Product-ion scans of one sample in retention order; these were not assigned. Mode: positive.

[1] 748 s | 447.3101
95.082:58
109.098:103
110.083:53
119.087:70
134.100:64
140.111:53
143.092:55
146.091:56
172.149:55
175.043:55
181.787:53
182.828:54
189.010:61
191.178:59
197.085:69
209.046:63
215.171:55
228.087:57
279.288:60
281.852:64
302.275:115
348.318:134
363.323:54
387.294:88
388.287:86
419.398:78
444.869:54
447.311:1000

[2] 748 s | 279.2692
99.040:66
100.922:66
121.031:172
128.980:64
130.025:67
143.078:65
149.023:1000
150.025:106
150.853:63
151.020:65
175.986:65
176.078:83
197.121:95
199.032:65
200.158:65
205.024:64
211.979:64
219.055:65
221.124:119
222.128:65
226.123:80
234.127:180
240.274:82
241.103:112
249.146:71
262.158:106
277.276:74
279.273:64

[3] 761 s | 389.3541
49.034:75
105.072:77
109.103:84
114.091:251
122.095:255
134.101:151
135.115:71
147.117:98
149.110:72
149.133:77
158.992:70
159.105:70
159.125:74
171.121:76
175.146:74
177.095:70
185.102:77
189.163:88
193.134:204
199.144:102
213.167:72
214.166:72
214.888:83
276.270:172
277.279:105
330.318:512
370.351:103
389.355:1000

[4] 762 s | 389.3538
114.090:219
134.095:243
135.105:139
136.043:142
136.087:137
145.099:209
147.117:139
181.091:126
181.136:124
185.136:128
187.156:117
193.098:133
193.138:146
200.153:117
228.910:120
229.106:117
276.271:299
325.253:128
330.314:317
331.319:147
347.351:270
357.317:124
371.263:126
372.324:120
387.240:126
387.362:133
387.398:126
389.355:1000

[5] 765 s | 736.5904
101.056:131
102.058:471
120.994:125
133.101:129
150.139:135
156.016:125
164.124:129
166.083:135
176.152:135
177.164:222
189.159:131
196.104:135
227.190:127
252.312:129
253.200:131
294.168:129
315.162:139
339.275:193
358.268:139
407.323:129
443.244:127
569.042:149
591.508:183
623.190:151
676.560:156
678.565:135
734.624:172
736.587:1000

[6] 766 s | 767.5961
103.046:101
168.084:75
169.036:77
202.081:210
255.120:78
275.254:76
278.973:75
300.143:85
305.078:76
322.245:77
325.150:211
326.161:122
344.232:82
353.259:81
357.337:87
363.297:80
366.194:86
376.293:75
377.339:76
389.320:181
407.315:109
409.967:83
438.349:92
447.325:127
735.553:106
765.543:120
765.650:83
767.599:1000

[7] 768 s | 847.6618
128.106:93
129.116:41
155.070:34
231.123:39
237.112:32
240.028:35
251.088:33
295.154:38
303.164:34
335.816:43
350.303:35
362.211:32
418.220:48
421.268:35
436.229:35
449.426:32
460.342:34
472.323:35
474.385:49
505.153:37
511.391:35
520.339:33
603.880:47
655.810:45
720.553:41
721.574:44
845.494:38
847.660:1000

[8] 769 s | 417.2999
93.045:150
119.073:112
136.107:126
137.095:113
148.113:197
150.122:117
150.970:115
153.982:112
187.916:119
189.166:115
193.136:117
221.162:117
227.180:122
237.081:115
263.184:121
274.258:161
292.044:139
294.137:331
302.281:146
309.818:117
331.050:128
340.269:165
342.318:481
356.332:166
359.346:135
415.371:296
415.783:163
417.297:1000

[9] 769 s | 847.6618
99.074:38
117.090:38
133.103:46
165.103:41
211.109:49
216.135:40
246.177:41
278.081:42
283.182:39
285.142:39
299.270:41
329.082:41
331.930:39
339.337:39
346.111:43
392.410:39
407.150:39
429.379:41
433.837:43
439.207:43
499.384:39
501.051:39
508.469:53
511.238:39
659.527:40
754.652:39
786.315:37
847.664:1000

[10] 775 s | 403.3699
93.075:26
128.107:57
129.066:31
136.112:75
148.114:120
149.117:53
153.051:26
158.139:25
162.125:26
195.149:70
203.102:29
207.149:172
208.152:57
222.209:28
228.931:27
276.269:80
277.270:34
287.240:26
319.233:25
324.293:26
344.334:301
344.405:26
345.336:158
355.189:26
361.359:156
362.359:70
364.769:36
403.369:1000

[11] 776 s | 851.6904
133.105:96
178.864:90
208.147:112
271.196:102
301.088:115
412.365:135
415.313:105
422.175:93
438.363:97
439.023:102
439.878:91
451.349:102
461.354:91
472.395:135
513.405:597
514.406:125
531.429:135
532.430:162
573.430:361
574.436:124
597.425:109
791.677:99
792.680:130
847.669:115
848.655:186
849.663:152
849.711:125
851.690:1000

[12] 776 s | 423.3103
100.044:93
109.981:91
111.080:101
120.085:101
122.099:94
142.085:102
143.851:105
161.137:94
164.134:96
176.984:97
191.150:105
197.124:91
199.036:102
200.150:109
207.141:96
220.045:90
235.175:90
237.163:96
246.012:116
259.245:104
310.143:93
341.200:110
348.319:90
363.283:179
363.729:97
376.293:105
390.157:97
423.312:1000

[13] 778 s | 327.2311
116.969:78
123.120:88
126.106:90
131.081:79
139.076:76
149.098:76
151.151:79
159.007:82
161.193:76
186.217:90
194.863:99
203.075:73
203.887:110
210.892:79
211.889:81
215.890:141
216.886:99
222.182:86
233.896:124
234.891:73
238.881:83
248.907:89
252.091:100
261.898:85
285.307:83
288.104:81
290.081:93
327.232:1000

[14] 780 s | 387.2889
83.097:129
133.983:129
136.110:143
139.001:141
139.126:135
147.116:171
153.076:129
163.122:155
166.089:183
180.019:123
181.137:294
185.009:123
186.784:165
211.149:141
219.220:123
227.151:145
240.916:133
266.934:149
271.186:125
288.161:137
298.826:145
307.293:175
314.270:123
324.246:123
370.356:181
385.263:145
385.331:163
387.288:1000

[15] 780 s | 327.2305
75.884:93
95.088:91
107.061:74
107.083:73
109.101:79
115.056:114
115.959:74
116.975:91
123.054:84
135.125:93
143.018:90
147.081:114
165.117:83
172.995:79
203.865:79
204.885:79
206.853:79
221.909:94
230.873:109
233.894:97
260.177:74
261.899:80
262.913:87
283.276:87
289.296:88
299.135:90
324.017:93
327.230:1000

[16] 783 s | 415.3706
112.116:117
130.063:181
135.925:120
135.966:113
136.110:117
148.080:102
148.115:166
181.130:184
193.136:664
235.178:108
243.893:122
246.217:112
247.173:110
259.066:102
261.188:100
270.761:110
294.141:138
327.951:100
331.282:107
344.338:107
375.252:112
385.331:138
387.378:102
403.177:115
413.276:230
413.322:105
413.355:130
415.370:1000

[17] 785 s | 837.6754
114.090:286
161.042:95
301.164:119
335.223:84
344.293:109
406.701:87
431.315:90
441.175:93
448.331:81
451.366:283
457.385:138
478.503:83
479.186:79
499.394:254
500.386:146
517.411:136
518.395:84
559.246:87
559.415:378
560.417:150
560.525:95
615.369:87
777.653:142
778.658:93
835.309:78
835.584:115
835.626:89
837.676:1000

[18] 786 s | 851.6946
117.097:28
128.108:35
412.350:67
429.398:32
451.377:39
453.389:61
471.399:81
471.472:28
473.401:27
513.414:182
515.411:27
531.418:48
532.414:27
573.427:321
573.491:31
574.431:122
574.554:28
575.435:27
626.395:26
730.016:26
732.661:29
791.667:101
792.669:83
793.686:34
803.435:26
849.379:34
849.672:32
851.693:1000

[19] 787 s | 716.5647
93.016:16
149.138:15
166.095:16
184.893:18
235.120:16
278.279:14
302.182:14
332.251:20
332.992:16
335.164:18
370.344:16
377.821:17
380.298:16
391.237:14
414.139:14
414.284:14
451.364:16
502.346:15
536.352:15
596.017:14
606.427:16
656.540:291
657.546:158
658.550:28
659.546:15
711.594:14
713.562:17
716.564:1000

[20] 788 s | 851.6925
157.113:32
425.206:26
451.366:42
453.386:34
471.396:76
472.400:36
473.918:31
491.508:26
498.358:28
502.756:28
513.408:214
514.411:59
515.414:36
531.413:71
532.420:82
549.348:29
573.429:390
573.574:27
574.428:152
575.428:82
586.530:32
731.636:29
791.662:146
792.674:52
793.672:35
848.643:28
849.682:56
851.692:1000

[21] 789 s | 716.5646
209.198:15
277.069:15
296.302:16
319.141:16
323.263:21
326.289:16
342.949:15
351.140:15
413.267:20
414.276:15
435.269:16
436.280:20
450.235:14
501.932:14
547.443:21
557.216:13
640.401:17
656.544:377
657.014:13
657.545:174
658.549:37
674.560:14
675.555:20
701.617:13
713.549:66
714.491:19
714.560:31
716.566:1000

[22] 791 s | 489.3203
107.085:148
117.071:106
121.096:102
122.102:92
133.064:92
151.146:88
157.016:89
161.129:114
162.091:172
163.078:92
177.161:90
208.096:112
314.301:106
346.958:88
351.266:83
358.783:96
363.179:83
395.233:86
402.239:89
411.267:89
429.298:223
429.345:96
430.303:140
441.103:103
448.229:92
487.277:90
487.364:120
489.316:1000

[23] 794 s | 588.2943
273.123:40
288.147:226
289.149:58
299.139:44
301.156:1000
302.159:232
588.297:40

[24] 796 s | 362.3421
98.075:115
105.033:108
107.051:104
112.118:116
135.115:184
136.075:155
137.083:108
142.128:151
154.128:106
165.075:102
175.142:99
177.190:102
180.094:127
185.065:128
194.069:118
209.023:137
214.009:102
238.988:106
242.188:144
250.213:148
251.050:132
270.146:109
278.269:123
323.062:109
346.324:108
360.212:104
360.789:111
362.341:1000

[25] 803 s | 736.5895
95.086:150
102.055:280
135.119:200
150.087:146
157.108:150
166.128:142
223.139:198
238.248:146
277.085:183
293.186:187
301.154:342
303.236:235
321.248:171
332.737:142
339.264:214
347.091:161
349.328:261
358.301:268
400.327:342
401.333:152
481.703:154
499.818:181
508.338:154
575.933:161
657.638:156
659.555:161
734.580:181
736.579:1000

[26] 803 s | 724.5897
131.083:78
192.127:63
237.907:63
302.282:84
315.261:69
320.253:62
334.277:180
335.279:92
337.289:73
343.232:63
344.296:154
356.335:60
370.352:92
386.302:93
402.336:96
446.307:79
447.266:128
467.306:74
604.544:59
605.554:60
622.549:115
634.874:59
666.572:61
703.544:146
704.552:94
721.518:63
721.575:77
724.591:1000

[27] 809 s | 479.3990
117.084:56
123.087:69
147.044:62
164.994:48
166.906:48
169.023:51
172.987:52
185.184:53
225.112:50
229.072:49
237.231:57
264.944:50
268.114:53
277.100:71
283.195:53
284.065:63
318.981:48
321.874:52
332.136:49
332.335:54
353.277:47
370.328:51
407.306:49
413.273:58
448.208:48
448.281:48
477.334:63
479.399:1000

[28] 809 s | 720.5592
92.993:40
134.837:31
135.119:32
232.133:33
335.277:31
374.240:31
374.267:39
514.397:36
544.221:33
599.477:33
601.503:33
602.991:36
622.549:31
642.524:81
657.531:32
660.538:74
661.527:45
662.522:45
678.547:40
700.526:33
702.543:37
716.687:34
717.569:89
717.627:54
718.364:32
718.512:40
718.584:49
720.559:1000

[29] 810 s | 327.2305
105.086:90
107.082:84
121.105:152
135.045:84
137.137:85
157.133:93
159.120:114
160.976:82
169.176:103
174.859:89
186.225:131
192.875:91
215.197:90
216.895:90
224.859:103
228.895:84
233.898:161
234.913:81
237.920:97
238.886:145
251.911:90
261.900:154
284.213:88
284.297:88
305.876:98
325.213:143
325.331:123
327.231:1000

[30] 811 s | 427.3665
116.957:133
133.096:125
148.106:204
159.012:115
160.991:111
170.040:121
172.984:156
175.010:146
191.117:113
200.994:117
203.023:111
203.042:145
207.147:152
211.082:115
211.143:125
215.134:119
225.229:111
279.295:119
291.138:113
318.073:145
328.275:125
341.302:145
347.329:123
355.163:123
425.230:166
425.287:172
425.316:156
427.363:1000

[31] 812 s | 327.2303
102.971:60
106.070:67
109.103:63
115.963:92
117.961:64
120.079:63
128.964:71
133.064:63
146.948:65
158.962:79
170.105:74
186.215:58
194.986:59
201.081:66
202.867:98
208.224:83
210.877:60
220.866:94
228.894:112
230.874:80
239.883:64
243.889:92
256.262:69
262.903:71
282.119:61
289.001:60
325.219:100
327.230:1000

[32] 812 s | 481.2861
134.985:65
140.995:66
151.097:63
154.093:68
157.098:72
158.014:59
158.995:60
181.063:79
192.006:59
203.037:69
239.132:61
265.106:58
291.192:60
292.112:60
295.095:59
311.120:57
341.214:60
345.211:69
362.195:60
371.224:57
407.330:66
418.836:58
436.299:58
445.381:72
454.238:60
464.475:67
479.681:97
481.284:1000

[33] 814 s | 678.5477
95.086:96
109.101:89
137.025:88
161.008:95
175.135:91
211.160:91
218.012:101
265.086:92
270.237:107
272.237:92
279.225:93
315.003:107
361.235:91
371.184:102
383.249:92
467.401:92
470.160:95
496.132:92
505.344:108
528.701:123
564.376:89
584.489:116
659.520:141
660.138:88
661.600:129
664.989:92
676.529:107
678.549:1000

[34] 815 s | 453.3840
79.077:80
131.088:92
146.977:79
149.059:79
154.011:100
155.086:98
174.112:162
175.114:89
219.220:100
235.172:85
255.288:80
268.206:83
271.228:128
273.117:85
278.956:79
284.166:80
304.314:103
316.303:79
318.271:79
359.118:85
391.139:79
394.314:95
413.262:199
415.268:82
451.205:88
451.248:100
451.349:100
453.382:1000

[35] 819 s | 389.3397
105.094:108
121.103:98
124.121:103
133.082:96
135.103:95
136.120:127
142.975:103
145.103:98
145.129:96
149.024:1000
150.019:124
182.114:103
184.895:108
187.113:122
193.084:107
201.126:105
203.074:164
210.188:117
229.051:102
236.139:113
251.047:98
299.204:102
304.789:100
343.188:113
348.819:98
370.339:203
387.233:129
389.337:252

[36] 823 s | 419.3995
116.058:111
116.109:135
136.114:241
149.027:133
183.078:141
184.887:119
198.102:124
214.876:122
215.769:128
224.236:113
239.071:128
249.110:131
255.002:115
272.178:146
278.287:276
280.282:111
321.139:204
346.347:621
346.406:176
347.349:376
361.277:119
363.373:224
364.390:219
367.918:115
375.244:146
417.254:130
417.370:156
419.400:1000

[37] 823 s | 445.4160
46.037:29
134.094:25
136.111:83
137.116:38
142.120:94
142.147:45
148.113:119
153.137:55
209.164:39
221.167:116
222.168:36
234.075:25
304.300:85
305.307:30
311.250:28
358.345:77
359.349:26
369.219:43
372.363:342
373.367:156
374.367:56
375.374:42
389.391:244
389.450:51
390.389:87
443.338:40
443.392:35
445.414:1000

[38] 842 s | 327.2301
115.968:124
117.957:151
138.095:78
158.962:202
186.219:260
197.074:78
201.895:73
202.864:76
210.885:95
215.890:100
221.864:86
222.860:73
223.154:78
227.184:77
228.890:80
230.872:99
234.900:102
235.893:112
236.799:78
238.875:100
263.895:85
269.142:79
271.202:76
283.034:77
324.174:79
325.172:80
325.215:209
327.232:1000

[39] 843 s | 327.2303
100.958:55
114.985:52
116.056:53
121.101:61
124.083:59
126.969:53
166.100:58
175.082:53
189.144:55
194.873:58
210.893:67
212.884:100
215.893:95
222.896:55
228.891:98
230.863:66
233.903:237
235.855:55
240.874:67
243.885:117
244.882:76
246.879:69
251.066:54
281.905:52
283.911:52
325.141:105
325.217:120
327.230:1000

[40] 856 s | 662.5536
158.965:168
160.077:95
233.058:106
255.057:115
327.232:102
331.217:104
345.919:109
375.984:109
381.741:115
410.760:107
434.338:124
464.883:104
479.438:100
494.324:97
495.274:120
517.830:113
554.873:107
561.707:118
582.387:135
583.399:124
596.910:93
602.531:198
617.486:106
620.518:100
640.537:98
644.542:126
660.556:117
662.550:1000

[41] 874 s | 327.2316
96.956:61
115.966:131
120.084:60
175.017:71
192.872:81
193.878:66
202.865:70
205.888:66
210.886:70
215.896:63
216.886:60
217.896:59
220.867:71
222.864:77
223.873:75
233.859:61
233.901:126
238.879:112
243.882:159
245.040:60
251.904:60
252.914:79
253.937:78
258.883:66
261.895:76
312.156:63
325.213:129
327.231:1000

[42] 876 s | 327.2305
98.962:92
111.091:82
115.963:112
118.969:97
133.103:82
135.975:77
192.873:136
204.854:80
210.883:140
211.126:76
212.882:77
213.019:72
215.888:127
217.883:97
222.863:95
228.891:90
230.898:88
232.863:165
233.901:110
235.897:82
238.877:97
243.888:183
245.877:85
261.893:154
263.893:73
270.143:97
325.222:147
327.231:1000

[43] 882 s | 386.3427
116.043:87
148.109:102
149.127:82
159.052:119
163.981:99
165.982:77
170.103:98
177.169:105
182.108:82
183.043:87
191.213:90
205.152:88
208.027:94
213.106:98
221.021:93
271.143:88
293.166:93
296.295:79
302.290:105
307.157:87
317.135:82
330.278:81
338.345:84
339.186:93
345.217:77
370.363:102
372.358:101
386.343:1000

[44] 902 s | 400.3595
117.955:70
148.964:82
163.038:64
172.139:73
174.037:106
181.080:76
186.108:74
186.972:75
192.996:66
193.122:71
225.157:80
233.067:79
238.242:70
257.032:69
284.255:101
289.955:85
311.204:90
327.990:79
355.148:70
361.246:70
361.904:74
362.225:73
363.357:81
373.037:69
385.335:66
398.304:73
398.347:157
400.359:1000

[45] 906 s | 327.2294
98.892:98
98.961:92
115.965:134
116.972:177
174.859:80
192.876:115
194.867:117
203.147:87
210.885:133
212.884:172
215.889:142
217.893:82
220.870:119
228.891:142
230.871:102
233.901:223
235.896:90
235.928:90
238.885:95
238.923:102
244.888:183
247.876:107
258.891:113
261.894:141
269.111:95
283.161:90
325.217:368
327.231:1000

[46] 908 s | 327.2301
115.967:144
117.959:90
118.958:98
135.980:105
161.938:93
181.064:94
192.870:157
194.868:131
202.867:115
210.885:138
211.881:121
212.881:100
215.887:208
217.886:94
228.891:142
230.867:308
232.868:94
233.896:217
234.896:118
235.893:135
238.879:158
240.876:195
243.888:108
260.090:97
261.895:93
262.902:140
263.888:142
327.231:1000

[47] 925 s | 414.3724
116.050:123
116.069:71
117.051:77
142.980:61
147.080:72
172.136:72
195.117:75
217.021:69
219.994:101
262.121:75
268.163:74
299.121:81
299.200:94
301.135:71
303.171:111
307.157:91
320.168:65
324.174:72
327.184:92
342.776:94
344.290:63
349.183:95
367.152:77
395.166:89
398.346:112
399.350:77
412.338:69
414.374:1000

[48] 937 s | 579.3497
193.125:102
214.084:119
216.175:82
277.911:84
279.078:102
294.016:67
301.142:69
327.223:82
361.196:106
365.014:78
385.025:99
393.358:78
447.307:74
453.263:73
465.108:86
474.834:108
503.152:76
503.259:76
533.873:97
539.334:86
562.549:78
576.323:108
576.495:101
577.431:63
579.352:1000

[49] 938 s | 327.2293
115.964:129
126.969:181
129.993:117
139.005:134
186.222:125
192.871:147
193.884:127
204.876:123
210.881:214
215.890:153
217.883:199
220.872:216
222.859:182
223.863:123
228.891:363
230.888:162
233.901:246
233.938:129
234.897:130
236.893:164
237.896:158
238.880:385
243.881:175
261.892:294
263.893:233
267.119:119
325.215:192
327.231:1000

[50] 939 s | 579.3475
162.981:72
167.003:64
183.099:126
190.784:84
215.083:74
265.251:128
267.223:70
327.230:93
330.236:103
347.124:68
366.074:84
411.252:97
413.244:68
413.794:89
414.275:84
425.287:76
430.270:70
431.334:76
462.155:76
469.185:66
518.475:70
520.360:123
538.065:78
540.211:72
562.605:93
576.438:78
577.373:72
579.355:1000

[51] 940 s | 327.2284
115.965:89
116.978:176
117.957:74
126.965:111
186.218:78
192.870:101
194.869:75
199.899:75
202.868:116
210.882:190
215.889:203
216.890:97
217.884:96
220.864:138
227.885:76
229.893:75
230.866:154
230.923:74
233.903:172
235.890:99
243.882:140
245.882:126
256.894:117
261.897:81
263.883:107
266.180:76
325.206:110
327.227:1000

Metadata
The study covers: Homo sapiens, Rattus norvegicus
Mass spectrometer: maXis
Preparation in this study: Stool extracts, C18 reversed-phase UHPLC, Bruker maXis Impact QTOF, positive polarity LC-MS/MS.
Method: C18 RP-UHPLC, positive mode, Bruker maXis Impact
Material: stool
Study: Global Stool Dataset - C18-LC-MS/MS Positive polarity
